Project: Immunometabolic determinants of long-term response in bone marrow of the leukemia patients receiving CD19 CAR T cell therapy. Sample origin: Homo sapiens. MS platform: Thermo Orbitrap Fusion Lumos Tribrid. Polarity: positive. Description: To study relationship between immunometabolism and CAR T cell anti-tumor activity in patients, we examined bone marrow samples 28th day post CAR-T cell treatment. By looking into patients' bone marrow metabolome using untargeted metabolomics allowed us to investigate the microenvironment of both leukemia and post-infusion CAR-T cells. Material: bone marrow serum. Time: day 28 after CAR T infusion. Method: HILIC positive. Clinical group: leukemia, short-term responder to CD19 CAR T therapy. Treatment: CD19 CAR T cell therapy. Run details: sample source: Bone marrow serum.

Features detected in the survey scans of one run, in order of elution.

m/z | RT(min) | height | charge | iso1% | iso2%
311.1857 | 1.40 | 4.3e5 | - | - | -
526.4099 | 1.40 | 4.2e5 | - | - | -
461.3262 | 1.40 | 4.0e5 | - | - | -
441.3575 | 1.40 | 3.4e5 | - | - | -
177.0910 | 1.40 | 3.4e5 | - | - | -
218.1542 | 1.40 | 2.6e5 | - | - | -
379.2843 | 1.40 | 2.0e6 | 1 | 27 | -
523.4344 | 1.40 | 1.9e6 | 1 | 41 | -
541.4457 | 1.40 | 1.2e6 | 1 | 30 | -
97.0760 | 1.40 | 7.4e5 | - | - | -
574.3985 | 1.40 | 7.4e5 | - | - | -
144.9822 | 1.40 | 6.5e5 | - | - | -
387.3256 | 1.40 | 5.6e5 | - | - | -
339.2893 | 1.40 | 5.6e5 | - | - | -
559.3921 | 1.40 | 5.5e5 | - | - | -
375.3620 | 1.40 | 5.1e5 | - | - | -
121.0648 | 1.40 | 4.5e5 | - | - | -
416.2643 | 1.40 | 3.9e5 | - | - | -
733.5108 | 1.40 | 3.6e5 | - | - | -
258.2064 | 1.40 | 3.5e5 | - | - | -
169.1222 | 1.40 | 3.2e5 | - | - | -
551.3943 | 1.40 | 2.9e5 | - | - | -
415.2116 | 1.40 | 2.5e5 | - | - | -
223.1694 | 1.41 | 1.3e6 | - | - | -
184.0606 | 1.41 | 1.2e6 | - | - | -
219.0766 | 1.41 | 1.2e6 | - | - | -
576.3951 | 1.41 | 1.1e6 | - | - | -
472.3294 | 1.41 | 8.7e5 | - | - | -
421.2957 | 1.41 | 8.1e5 | - | - | -
545.3769 | 1.41 | 7.0e5 | - | - | -
400.2542 | 1.41 | 6.2e5 | - | - | -
460.2036 | 1.41 | 6.0e5 | - | - | -
123.0804 | 1.41 | 5.3e5 | - | - | -
690.4813 | 1.41 | 4.9e5 | - | - | -
166.0975 | 1.41 | 4.7e5 | - | - | -
391.1669 | 1.41 | 3.9e5 | - | - | -
500.3951 | 1.41 | 3.7e5 | - | - | -
395.2065 | 1.41 | 3.2e5 | - | - | -
198.1277 | 1.41 | 2.9e5 | - | - | -
107.0491 | 1.42 | 1.6e6 | - | - | -
209.1383 | 1.42 | 8.1e5 | - | - | -
487.3992 | 1.42 | 6.5e5 | - | - | -
505.3513 | 1.42 | 2.8e5 | - | - | -
171.0554 | 1.42 | 2.6e5 | - | - | -
114.0913 | 1.43 | 1.5e6 | - | - | -
465.3217 | 1.43 | 1.4e6 | - | - | -
516.3561 | 1.43 | 1.0e6 | - | - | -
311.2219 | 1.43 | 6.8e5 | - | - | -
664.4511 | 1.43 | 4.2e5 | - | - | -
330.2638 | 1.43 | 3.9e5 | - | - | -
248.1282 | 1.43 | 3.7e5 | - | - | -
132.0444 | 1.44 | 1.5e6 | - | - | -
158.0600 | 1.44 | 1.1e6 | - | - | -
284.1155 | 1.44 | 9.7e5 | - | - | -
487.3359 | 1.44 | 6.9e5 | - | - | -
97.0648 | 1.44 | 4.8e5 | - | - | -
301.1183 | 1.44 | 4.1e5 | - | - | -
125.0041 | 1.44 | 4.0e5 | - | - | -
436.3012 | 1.44 | 3.7e5 | - | - | -
362.1573 | 1.44 | 3.7e5 | - | - | -
313.1549 | 1.44 | 2.7e5 | - | - | -
508.3756 | 1.44 | 2.4e5 | - | - | -
509.3484 | 1.45 | 5.3e5 | - | - | -
498.3789 | 1.45 | 4.1e5 | - | - | -
128.0706 | 1.45 | 3.4e5 | - | - | -
244.0520 | 1.45 | 3.1e5 | - | - | -
179.1179 | 1.45 | 2.9e5 | - | - | -
198.1488 | 1.45 | 2.6e5 | - | - | -
460.3118 | 1.46 | 1.2e6 | - | - | -
300.0763 | 1.46 | 1.2e6 | - | - | -
340.0722 | 1.46 | 9.3e5 | - | - | -
255.1129 | 1.46 | 3.5e5 | - | - | -
86.0601 | 1.46 | 2.9e5 | - | - | -
459.3677 | 1.46 | 2.4e5 | - | - | -
314.2176 | 1.47 | 1.3e6 | - | - | -
297.1909 | 1.47 | 9.3e5 | - | - | -
152.0707 | 1.47 | 5.2e5 | - | - | -
756.5535 | 1.47 | 2.7e5 | - | - | -
531.3622 | 1.47 | 2.7e5 | - | - | -
242.2117 | 1.47 | 2.4e5 | - | - | -
424.3637 | 1.47 | 2.0e5 | - | - | -
124.0869 | 1.48 | 2.0e6 | - | - | -
83.0603 | 1.48 | 1.9e6 | - | - | -
153.0784 | 1.48 | 1.3e6 | - | - | -
205.1336 | 1.48 | 4.1e5 | - | - | -
97.0396 | 1.48 | 2.9e5 | - | - | -
781.5563 | 1.48 | 2.7e5 | - | - | -
407.2799 | 1.48 | 2.6e5 | - | - | -
336.3260 | 1.48 | 2.6e5 | - | - | -
547.4361 | 1.48 | 1.8e5 | - | - | -
504.3381 | 1.49 | 5.2e5 | - | - | -
100.0757 | 1.49 | 5.1e5 | - | - | -
148.0968 | 1.49 | 4.2e5 | - | - | -
485.3835 | 1.49 | 3.8e5 | - | - | -
274.2741 | 1.49 | 3.4e5 | - | - | -
169.0971 | 1.49 | 3.0e5 | - | - | -
480.3265 | 1.49 | 2.1e5 | - | - | -
300.2899 | 1.49 | 1.8e5 | - | - | -
81.0447 | 1.50 | 6.0e5 | - | - | -
198.1852 | 1.50 | 4.1e5 | - | - | -
261.0654 | 1.50 | 3.9e5 | - | - | -
109.0760 | 1.50 | 2.0e5 | - | - | -
191.1431 | 1.50 | 2.0e5 | - | - | -
84.0808 | 1.50 | 1.9e5 | - | - | -
83.0603 | 1.51 | 2.1e6 | - | - | -
358.2437 | 1.51 | 1.0e6 | - | - | -
89.0597 | 1.51 | 9.2e5 | - | - | -
341.2171 | 1.51 | 3.4e5 | - | - | -
211.9929 | 1.51 | 1.9e5 | - | - | -
247.0881 | 1.51 | 1.9e5 | - | - | -
537.1915 | 1.51 | 1.8e5 | - | - | -
452.3947 | 1.51 | 1.7e5 | - | - | -
453.3687 | 1.52 | 4.1e5 | - | - | -
79.0212 | 1.52 | 4.0e5 | - | - | -
548.3653 | 1.52 | 3.3e5 | - | - | -
345.2296 | 1.52 | 3.2e5 | - | - | -
291.1956 | 1.52 | 2.4e5 | - | - | -
332.1493 | 1.52 | 1.8e5 | - | - | -
502.3401 | 1.52 | 1.7e5 | - | - | -
212.1492 | 1.53 | 7.1e5 | - | - | -
177.1122 | 1.53 | 4.7e5 | - | - | -
327.2169 | 1.53 | 2.3e5 | - | - | -
371.2274 | 1.54 | 1.8e5 | - | - | -
89.0597 | 1.55 | 1.5e6 | - | - | -
402.2697 | 1.55 | 7.5e5 | - | - | -
400.0772 | 1.55 | 2.6e5 | - | - | -
569.3426 | 1.55 | 2.5e5 | - | - | -
116.1070 | 1.55 | 1.8e5 | - | - | -
347.1602 | 1.56 | 1.3e6 | 1 | 17 | -
114.0913 | 1.56 | 1.2e6 | - | - | -
249.1849 | 1.56 | 1.2e6 | 1 | 23 | -
168.1230 | 1.56 | 1.1e6 | - | - | -
133.0859 | 1.56 | 9.1e5 | - | - | -
138.0913 | 1.56 | 7.6e5 | - | - | -
276.1956 | 1.56 | 1.9e5 | - | - | -
173.0785 | 1.57 | 2.1e6 | - | - | -
446.2959 | 1.57 | 3.2e5 | - | - | -
300.2899 | 1.57 | 1.8e5 | - | - | -
733.5567 | 1.57 | 1.8e5 | - | - | -
261.1310 | 1.58 | 1.5e6 | - | - | -
476.3066 | 1.58 | 2.0e5 | - | - | -
168.9826 | 1.58 | 1.7e5 | - | - | -
181.0721 | 1.59 | 1.5e6 | - | - | -
583.2543 | 1.59 | 9.8e5 | - | - | -
212.1646 | 1.59 | 4.4e5 | - | - | -
230.1750 | 1.59 | 2.3e5 | - | - | -
213.0981 | 1.59 | 1.8e5 | - | - | -
124.0869 | 1.61 | 2.0e6 | - | - | -
357.2789 | 1.61 | 1.6e6 | 1 | 25 | -
480.3446 | 1.61 | 5.5e5 | - | - | -
547.2186 | 1.61 | 4.5e5 | - | - | -
305.1575 | 1.61 | 4.3e5 | - | - | -
534.2566 | 1.61 | 1.9e5 | - | - | -
206.1386 | 1.61 | 1.8e5 | - | - | -
211.9930 | 1.62 | 2.4e5 | - | - | -
192.1746 | 1.62 | 2.2e5 | - | - | -
213.1133 | 1.62 | 2.1e5 | - | - | -
381.1711 | 1.62 | 1.8e5 | - | - | -
312.0651 | 1.63 | 1.2e6 | 1 | 15 | -
191.1543 | 1.63 | 3.1e5 | - | - | -
400.0773 | 1.64 | 8.7e5 | - | - | -
676.5467 | 1.64 | 1.7e5 | - | - | -
139.1230 | 1.66 | 1.1e6 | - | - | -
98.9841 | 1.66 | 1.0e6 | - | - | -
327.2014 | 1.66 | 7.6e5 | - | - | -
224.1757 | 1.66 | 2.4e5 | - | - | -
104.0706 | 1.66 | 1.7e5 | - | - | -
124.0869 | 1.67 | 1.9e6 | 1 | 9 | -
99.0012 | 1.67 | 2.6e5 | - | - | -
308.2796 | 1.67 | 2.5e5 | - | - | -
230.0470 | 1.67 | 2.0e5 | - | - | -
519.3255 | 1.67 | 2.0e5 | - | - | -
230.2481 | 1.67 | 1.8e5 | - | - | -
267.0523 | 1.68 | 1.9e6 | 1 | 11 | -
198.0332 | 1.68 | 1.6e6 | - | - | -
207.1104 | 1.68 | 5.3e5 | - | - | -
550.6283 | 1.68 | 5.3e5 | 1 | 39 | -
143.1179 | 1.68 | 3.0e5 | - | - | -
213.0441 | 1.68 | 2.9e5 | - | - | -
167.0386 | 1.68 | 1.9e6 | - | - | -
246.0676 | 1.68 | 1.9e6 | - | - | -
546.3548 | 1.68 | 1.6e6 | - | - | -
701.5588 | 1.68 | 1.4e6 | - | - | -
170.0382 | 1.68 | 3.2e5 | - | - | -
705.5821 | 1.68 | 3.2e5 | - | - | -
729.5902 | 1.68 | 2.6e5 | - | - | -
221.1367 | 1.68 | 1.9e5 | - | - | -
75.0997 | 1.68 | 1.7e5 | - | - | -
388.2542 | 1.69 | 9.9e5 | - | - | -
178.2898 | 1.69 | 9.5e5 | - | - | -
144.0226 | 1.69 | 8.4e5 | - | - | -
542.3234 | 1.69 | 4.3e5 | - | - | -
499.3484 | 1.69 | 2.5e5 | - | - | -
116.0277 | 1.69 | 2.4e5 | - | - | -
570.3548 | 1.71 | 3.0e5 | - | - | -
371.2273 | 1.71 | 2.2e5 | - | - | -
243.6845 | 1.71 | 1.7e5 | - | - | -
432.2802 | 1.71 | 5.0e5 | - | - | -
675.5431 | 1.71 | 4.3e5 | - | - | -
518.3219 | 1.72 | 6.3e5 | - | - | -
249.1579 | 1.72 | 5.8e5 | - | - | -
100.1121 | 1.72 | 3.1e5 | - | - | -
300.1429 | 1.72 | 2.6e5 | - | - | -
733.5576 | 1.72 | 2.0e5 | - | - | -
545.3430 | 1.73 | 9.0e5 | - | - | -
547.3584 | 1.73 | 5.1e5 | - | - | -
209.1648 | 1.73 | 3.0e5 | - | - | -
496.2970 | 1.73 | 2.4e5 | - | - | -
461.2072 | 1.73 | 1.9e5 | - | - | -
312.0651 | 1.74 | 1.5e6 | - | - | -
156.1131 | 1.74 | 5.2e5 | - | - | -
285.2285 | 1.74 | 2.0e5 | - | - | -
102.1277 | 1.75 | 1.3e6 | - | - | -
105.0699 | 1.75 | 1.8e5 | - | - | -
194.1175 | 1.76 | 8.2e5 | - | - | -
476.3063 | 1.76 | 4.3e5 | - | - | -
120.0444 | 1.76 | 3.2e5 | - | - | -
163.0865 | 1.76 | 2.2e5 | - | - | -
165.0660 | 1.76 | 1.8e5 | - | - | -
367.2376 | 1.76 | 1.8e5 | - | - | -
186.0583 | 1.77 | 3.1e5 | - | - | -
156.0682 | 1.77 | 2.7e5 | - | - | -
283.0786 | 1.77 | 2.1e5 | - | - | -
207.1492 | 1.78 | 7.4e5 | - | - | -
409.3313 | 1.78 | 2.6e5 | - | - | -
478.1969 | 1.78 | 2.2e5 | - | - | -
313.0685 | 1.78 | 2.2e5 | - | - | -
267.0837 | 1.79 | 2.3e5 | - | - | -
130.1590 | 1.80 | 9.0e5 | - | - | -
87.0440 | 1.80 | 2.4e5 | - | - | -
534.2574 | 1.80 | 2.0e5 | - | - | -
137.0709 | 1.81 | 1.1e6 | - | - | -
152.0706 | 1.82 | 2.6e5 | - | - | -
326.3783 | 1.82 | 2.0e5 | - | - | -
253.0205 | 1.83 | 4.7e5 | - | - | -
131.0684 | 1.84 | 2.5e5 | - | - | -
211.9930 | 1.84 | 2.3e5 | - | - | -
232.9983 | 1.84 | 2.1e5 | - | - | -
157.0760 | 1.85 | 1.5e6 | 1 | 12 | -
408.1711 | 1.85 | 2.1e5 | - | - | -
606.2856 | 1.85 | 1.9e5 | - | - | -
178.2890 | 1.86 | 8.0e5 | - | - | -
271.0141 | 1.87 | 3.7e5 | - | - | -
402.2637 | 1.88 | 2.1e5 | - | - | -
310.2014 | 1.88 | 1.8e5 | - | - | -
98.9841 | 1.89 | 1.8e6 | - | - | -
243.1830 | 1.89 | 4.8e5 | 2 | 45 | -
115.0502 | 1.89 | 2.7e5 | - | - | -
171.0553 | 1.89 | 2.2e5 | - | - | -
578.2543 | 1.90 | 4.5e5 | - | - | -
451.1937 | 1.90 | 3.0e5 | - | - | -
322.2953 | 1.90 | 2.6e5 | - | - | -
762.5907 | 1.90 | 2.0e5 | - | - | -
485.3583 | 1.91 | 4.1e5 | - | - | -
264.1761 | 1.91 | 3.7e5 | - | - | -
305.2687 | 1.91 | 2.7e5 | - | - | -
81.0699 | 1.91 | 2.2e5 | - | - | -
379.1743 | 1.91 | 1.8e5 | - | - | -
261.0872 | 1.91 | 1.7e5 | - | - | -
114.0913 | 1.92 | 1.3e6 | - | - | -
142.0863 | 1.92 | 7.0e5 | - | - | -
187.1078 | 1.92 | 5.3e5 | - | - | -
230.1401 | 1.92 | 4.2e5 | - | - | -
376.2330 | 1.92 | 2.7e5 | - | - | -
174.0550 | 1.92 | 2.0e5 | - | - | -
97.0760 | 1.93 | 7.9e5 | - | - | -
203.0815 | 1.93 | 4.4e5 | - | - | -
222.1490 | 1.93 | 1.8e5 | - | - | -
276.0986 | 1.94 | 3.5e5 | - | - | -
156.1383 | 1.95 | 4.5e5 | - | - | -
329.1496 | 1.95 | 3.4e5 | - | - | -
462.2025 | 1.95 | 1.9e5 | - | - | -
294.2064 | 1.95 | 1.8e5 | - | - | -
116.1070 | 1.95 | 1.7e5 | - | - | -
391.1665 | 1.95 | 1.7e5 | - | - | -
258.0656 | 1.96 | 1.5e6 | - | - | -
220.1333 | 1.96 | 8.7e5 | - | - | -
356.0670 | 1.96 | 4.2e5 | - | - | -
170.0811 | 1.96 | 3.5e5 | - | - | -
219.1744 | 1.96 | 2.8e5 | - | - | -
178.0863 | 1.96 | 2.3e5 | - | - | -
272.1500 | 1.96 | 1.7e5 | - | - | -
219.0765 | 1.96 | 6.0e5 | - | - | -
396.1987 | 1.96 | 1.9e5 | - | - | -
98.9841 | 1.97 | 2.1e6 | - | - | -
214.1418 | 1.97 | 2.6e5 | - | - | -
295.1373 | 1.97 | 2.4e5 | - | - | -
268.9983 | 1.97 | 2.3e5 | - | - | -
174.1489 | 1.98 | 2.0e6 | 1 | 11 | -
154.0692 | 1.98 | 1.2e6 | - | - | -
191.0816 | 1.99 | 1.8e6 | 1 | 14 | -
222.0956 | 1.99 | 9.2e5 | - | - | -
174.0788 | 1.99 | 6.9e5 | - | - | -
136.0393 | 1.99 | 6.9e5 | - | - | -
289.0967 | 1.99 | 4.8e5 | - | - | -
280.2636 | 1.99 | 2.2e5 | - | - | -
233.0922 | 1.99 | 2.0e5 | - | - | -
322.0249 | 1.99 | 1.7e5 | - | - | -
270.2426 | 1.99 | 1.7e5 | - | - | -
287.1101 | 1.99 | 1.7e5 | - | - | -
114.0913 | 2.00 | 1.1e6 | - | - | -
136.0618 | 2.00 | 1.9e5 | - | - | -
255.1128 | 2.01 | 7.6e5 | - | - | -
172.0869 | 2.01 | 3.6e5 | - | - | -
464.1814 | 2.01 | 2.7e5 | - | - | -
491.2834 | 2.01 | 2.0e5 | - | - | -
178.2903 | 2.02 | 5.1e5 | - | - | -
221.1537 | 2.02 | 2.1e5 | - | - | -
102.1277 | 2.03 | 1.5e6 | - | - | -
283.1077 | 2.03 | 7.7e5 | 1 | 19 | -
147.0634 | 2.03 | 2.4e5 | - | - | -
183.1128 | 2.04 | 4.9e5 | - | - | -
111.0917 | 2.04 | 3.5e5 | - | - | -
130.0863 | 2.04 | 2.6e5 | - | - | -
277.1545 | 2.04 | 1.9e5 | - | - | -
300.1344 | 2.05 | 2.1e6 | 1 | 21 | -
147.0553 | 2.05 | 1.3e6 | - | - | -
132.0443 | 2.05 | 1.0e6 | - | - | -
97.0760 | 2.05 | 8.5e5 | - | - | -
412.3213 | 2.05 | 4.8e5 | 1 | 31 | -
663.4535 | 2.05 | 4.5e5 | 1 | 54 | -
108.0443 | 2.05 | 4.0e5 | - | - | -
225.1346 | 2.05 | 2.0e5 | - | - | -
380.1679 | 2.06 | 5.8e5 | - | - | -
216.0768 | 2.06 | 2.4e5 | - | - | -
537.1915 | 2.06 | 2.1e5 | - | - | -
256.1162 | 2.06 | 1.7e5 | - | - | -
142.1227 | 2.06 | 1.7e5 | - | - | -
378.1700 | 2.07 | 4.4e5 | - | - | -
160.0968 | 2.07 | 2.5e5 | - | - | -
380.3369 | 2.07 | 1.7e5 | - | - | -
506.2743 | 2.08 | 1.8e5 | - | - | -
222.1126 | 2.09 | 3.7e5 | - | - | -
268.9987 | 2.09 | 2.0e5 | - | - | -
104.9923 | 2.12 | 3.4e5 | - | - | -
526.4308 | 2.12 | 1.8e5 | - | - | -
192.1746 | 2.12 | 1.7e5 | - | - | -
377.1666 | 2.13 | 1.5e6 | - | - | -
107.0491 | 2.13 | 1.1e6 | - | - | -
84.0444 | 2.13 | 1.8e5 | - | - | -
132.0444 | 2.14 | 8.6e5 | - | - | -
176.0900 | 2.14 | 5.2e5 | - | - | -
365.1460 | 2.14 | 2.1e5 | - | - | -
368.0324 | 2.14 | 1.7e5 | - | - | -
178.1227 | 2.14 | 1.7e5 | - | - | -
407.1678 | 2.15 | 1.6e6 | - | - | -
264.1806 | 2.15 | 1.7e5 | - | - | -
121.1012 | 2.15 | 1.7e5 | - | - | -
256.2999 | 2.16 | 3.2e5 | - | - | -
336.3262 | 2.16 | 2.7e5 | - | - | -
129.0658 | 2.16 | 2.7e5 | - | - | -
168.9825 | 2.16 | 2.0e5 | - | - | -
344.2278 | 2.16 | 1.7e5 | - | - | -
187.0367 | 2.17 | 1.5e6 | - | - | -
174.1489 | 2.18 | 1.4e6 | 1 | 10 | -
86.0600 | 2.18 | 9.7e5 | - | - | -
251.1755 | 2.18 | 5.2e5 | - | - | -
161.0709 | 2.18 | 3.1e5 | - | - | -
357.0712 | 2.18 | 2.1e5 | - | - | -
75.0998 | 2.18 | 1.8e5 | - | - | -
143.0104 | 2.19 | 4.8e5 | - | - | -
202.2165 | 2.19 | 4.6e5 | - | - | -
313.0452 | 2.19 | 3.6e5 | - | - | -
189.0659 | 2.19 | 1.9e5 | - | - | -
83.0603 | 2.20 | 1.8e6 | - | - | -
384.0271 | 2.20 | 7.0e5 | 1 | 21 | -
96.0444 | 2.20 | 6.7e5 | - | - | -
277.0935 | 2.20 | 6.4e5 | - | - | -
128.1069 | 2.20 | 5.1e5 | - | - | -
264.1464 | 2.20 | 3.3e5 | - | - | -
408.1712 | 2.20 | 3.2e5 | - | - | -
340.0009 | 2.21 | 2.9e5 | - | - | -
376.2328 | 2.21 | 2.0e5 | - | - | -
247.0884 | 2.21 | 1.9e5 | - | - | -
424.1943 | 2.21 | 1.8e5 | - | - | -
196.1445 | 2.22 | 2.5e5 | - | - | -
147.0764 | 2.22 | 6.9e5 | - | - | -
429.1497 | 2.22 | 6.8e5 | 1 | 17 | -
328.1758 | 2.22 | 1.8e5 | - | - | -
102.1277 | 2.23 | 1.5e6 | - | - | -
81.0447 | 2.23 | 1.2e6 | - | - | -
97.0760 | 2.23 | 9.7e5 | - | - | -
99.0552 | 2.23 | 9.2e5 | - | - | -
178.2897 | 2.23 | 7.5e5 | - | - | -
95.0603 | 2.23 | 4.3e5 | - | - | -
122.0713 | 2.23 | 3.2e5 | - | - | -
179.1179 | 2.23 | 2.8e5 | - | - | -
145.0971 | 2.23 | 2.3e5 | - | - | -
261.1600 | 2.25 | 3.7e5 | - | - | -
451.1939 | 2.25 | 2.9e5 | - | - | -
606.2855 | 2.25 | 1.8e5 | - | - | -
86.0600 | 2.26 | 1.0e6 | - | - | -
285.0945 | 2.26 | 9.1e5 | 1 | 22 | -
253.0448 | 2.26 | 8.3e5 | - | - | -
307.1402 | 2.26 | 3.6e5 | - | - | -
157.0608 | 2.26 | 2.2e5 | - | - | -
276.0980 | 2.27 | 7.8e5 | - | - | -
400.0221 | 2.27 | 4.5e5 | - | - | -
242.2116 | 2.27 | 1.9e5 | - | - | -
160.9649 | 2.28 | 3.7e5 | - | - | -
